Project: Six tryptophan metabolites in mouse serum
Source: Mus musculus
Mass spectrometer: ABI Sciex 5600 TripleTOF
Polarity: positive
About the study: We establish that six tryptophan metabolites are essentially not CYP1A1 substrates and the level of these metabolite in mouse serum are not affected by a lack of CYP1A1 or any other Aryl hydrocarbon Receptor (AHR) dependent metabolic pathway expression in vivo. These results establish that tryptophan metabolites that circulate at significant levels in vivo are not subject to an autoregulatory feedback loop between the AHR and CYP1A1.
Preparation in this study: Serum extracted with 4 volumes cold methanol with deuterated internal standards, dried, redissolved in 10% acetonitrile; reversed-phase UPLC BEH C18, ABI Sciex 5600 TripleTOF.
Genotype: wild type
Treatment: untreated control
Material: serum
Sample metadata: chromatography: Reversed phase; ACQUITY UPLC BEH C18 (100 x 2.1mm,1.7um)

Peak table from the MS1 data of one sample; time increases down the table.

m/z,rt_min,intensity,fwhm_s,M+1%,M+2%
776.5602,16.24,4.5e3,19,-,-
550.3812,16.28,9.7e4,14,32,5
823.5505,16.28,6.8e3,29,-,-
818.5840,16.28,6.4e3,12,-,-
572.3643,16.28,6.4e3,10,-,-
802.5508,16.32,5.5e3,43,-,-
746.4528,16.32,5.0e3,21,-,-
770.5616,16.32,4.4e3,57,52,-
664.4121,16.36,1.6e4,24,34,18
846.5381,16.36,8.9e3,140,-,-
848.5525,16.39,7.0e3,159,-,-
775.5581,16.39,6.6e3,48,-,-
361.2707,16.39,5.7e3,43,36,-
783.5639,16.43,1.6e5,83,-,-
784.5740,16.43,1.6e5,109,-,-
279.2301,16.43,3.9e4,10,19,-
786.5817,16.43,2.0e4,116,-,-
626.3957,16.47,1.7e4,10,-,-
800.5708,16.47,6.7e3,88,-,-
890.5600,16.47,5.1e3,131,41,-
700.4087,16.51,5.7e3,19,47,-
678.4270,16.55,5.4e4,17,42,12
718.4199,16.59,4.8e3,17,46,-
608.3856,16.63,4.5e4,12,35,8
510.3869,16.63,2.0e4,10,-,-
468.3405,16.63,6.3e3,7,-,-
798.5478,16.63,5.2e3,17,-,-
630.3678,16.63,4.3e3,12,-,-
782.5606,16.67,3.1e5,86,-,-
355.2816,16.71,2.7e4,10,26,-
538.3809,16.71,1.3e4,21,24,14
650.4311,16.71,1.1e4,12,36,-
337.2703,16.71,8.3e3,10,-,-
662.3955,16.71,8.2e3,12,27,-
263.2351,16.71,8.1e3,10,-,-
732.4358,16.79,3.0e4,14,41,17
824.5543,16.83,8.2e3,59,48,-
816.5637,16.87,1.1e4,95,53,-
367.1850,16.87,7.3e3,10,-,-
526.4269,16.87,5.2e3,17,-,-
487.3564,16.87,5.0e3,17,-,-
622.4007,16.91,1.2e5,12,36,8
438.3748,16.91,1.6e4,19,24,-
644.3820,16.91,1.5e4,10,-,-
443.3293,16.91,1.2e4,19,31,-
394.3493,16.91,1.0e4,17,21,-
482.4005,16.91,9.2e3,19,29,-
399.3040,16.91,6.7e3,19,24,-
746.4509,16.95,1.6e4,14,64,24
744.5474,16.95,4.8e3,74,-,-
746.4542,16.99,2.3e4,24,43,16
676.4101,16.99,2.2e4,12,43,12
634.4002,16.99,1.2e4,12,41,19
538.3811,17.11,8.1e4,10,38,6
560.3631,17.11,7.3e3,10,-,-
774.4859,17.15,1.0e4,10,-,-
256.2615,17.15,9.0e3,10,-,-
690.4272,17.19,1.4e4,14,37,15
704.4405,17.19,1.2e4,19,42,-
329.2452,17.23,1.8e5,10,30,-
756.5448,17.23,8.7e4,67,48,-
311.2347,17.23,1.0e4,12,-,-
868.5212,17.23,5.5e3,102,-,-
838.5482,17.23,5.1e3,76,-,-
804.5422,17.27,3.1e4,83,53,-
778.5267,17.27,1.7e4,31,44,-
385.1640,17.27,1.2e4,12,25,45
648.4160,17.35,1.8e4,12,39,-
872.5521,17.35,6.9e3,152,-,-
670.3967,17.35,5.7e3,10,33,-
847.5416,17.35,5.3e3,100,-,-
930.5579,17.35,4.6e3,159,64,-
255.2299,17.38,2.7e4,10,23,-
237.2194,17.38,1.8e4,10,25,-
894.5927,17.38,8.6e3,121,-,-
352.1751,17.38,6.9e3,10,-,-
694.4563,17.38,5.2e3,12,47,-
798.5538,17.38,5.0e3,102,-,-
603.2858,17.42,7.7e3,31,30,-
854.5491,17.42,5.0e3,88,56,-
634.3997,17.46,1.6e4,10,38,-
666.4247,17.46,7.2e3,12,33,-
896.5517,17.46,6.1e3,119,-,-
338.3388,17.62,4.5e4,26,26,3
790.5496,17.62,3.8e4,36,45,-
734.4867,17.66,1.3e4,10,44,17
269.2241,17.66,4.5e3,10,-,-
772.5407,17.70,1.5e4,43,48,-
580.4262,17.74,5.3e3,14,35,-
305.2450,17.78,5.4e4,10,34,3
287.2343,17.78,5.5e3,12,-,-
361.1647,17.78,5.3e3,12,-,-
648.4160,17.82,4.2e4,12,36,18
670.3970,17.82,1.0e4,12,36,-
718.4565,17.82,6.3e3,19,39,23
837.5984,17.82,5.4e3,164,-,-
892.5787,17.86,1.2e4,152,54,-
674.4315,17.86,1.0e4,10,39,-
682.4571,17.94,1.6e4,10,39,-
552.3962,17.94,6.7e3,17,33,-
750.4830,17.94,5.9e3,12,-,-
802.5448,18.06,8.0e3,33,47,-
637.2981,18.10,6.2e3,10,38,-
820.5783,18.14,4.7e3,86,-,-
794.5809,18.14,4.6e3,59,-,-
834.5900,18.18,1.2e5,124,51,17
808.5728,18.18,1.1e5,119,43,18
281.2456,18.18,8.9e4,12,22,-
701.5507,18.18,6.8e4,19,43,13
263.2350,18.18,5.3e4,12,21,-
369.3486,18.18,4.7e4,69,32,4
828.5407,18.18,4.2e4,19,53,-
830.5542,18.18,2.6e4,14,51,-
856.5697,18.18,2.5e4,19,52,23
337.1646,18.18,2.3e4,12,24,44
812.5283,18.18,1.5e4,17,46,-
723.5321,18.18,1.4e4,12,38,11
792.5593,18.18,1.2e4,112,36,-
772.5533,18.18,1.0e4,19,-,-
768.5796,18.18,9.2e3,78,58,45
850.5730,18.18,7.5e3,107,55,-
245.2248,18.18,7.4e3,12,23,-
840.5615,18.18,6.3e3,33,44,-
744.5803,18.18,4.9e3,29,52,-
796.5736,18.18,4.8e3,69,46,-
342.2753,18.22,7.0e3,29,52,-
766.5594,18.22,4.7e3,19,57,-
331.2607,18.26,2.8e4,10,21,-
818.5781,18.26,1.1e4,140,49,-
822.5447,18.26,9.9e3,143,-,-
674.4305,18.26,6.4e3,10,42,-
313.2707,18.26,5.4e3,12,-,-
357.2962,18.33,4.5e3,10,-,-
496.4153,18.37,5.1e3,14,-,-
800.5689,18.41,7.0e3,74,-,-
552.3966,18.61,9.8e4,10,33,6
574.3775,18.61,8.5e3,10,-,-
732.4709,18.61,7.6e3,12,47,22
664.4457,18.65,1.1e4,14,39,10
478.3238,18.77,7.6e3,57,28,-
744.4719,18.77,4.3e3,24,58,-
772.5468,18.81,1.5e4,19,39,-
729.5818,18.81,9.6e3,45,51,-
357.2966,18.93,3.0e4,12,20,-
339.2860,18.93,8.6e3,12,24,-
379.2779,18.93,4.6e3,12,-,-
734.5599,18.97,7.1e3,45,48,18
794.5876,18.97,4.8e3,24,-,-
806.5595,19.01,2.7e5,69,49,-
578.4114,19.01,7.5e3,12,29,-
772.5754,19.01,4.9e3,19,-,-
758.5605,19.05,1.3e5,31,43,-
906.5581,19.05,1.4e4,14,41,-
703.5662,19.09,2.2e4,21,43,16
422.7579,19.09,5.1e3,36,54,-
408.3046,19.13,4.7e3,17,29,-
343.2830,19.17,5.7e3,19,48,-
241.8824,19.52,6.6e3,17,21,11
122.9633,19.64,1.4e4,24,8,-
82.9965,19.64,4.8e3,24,-,-
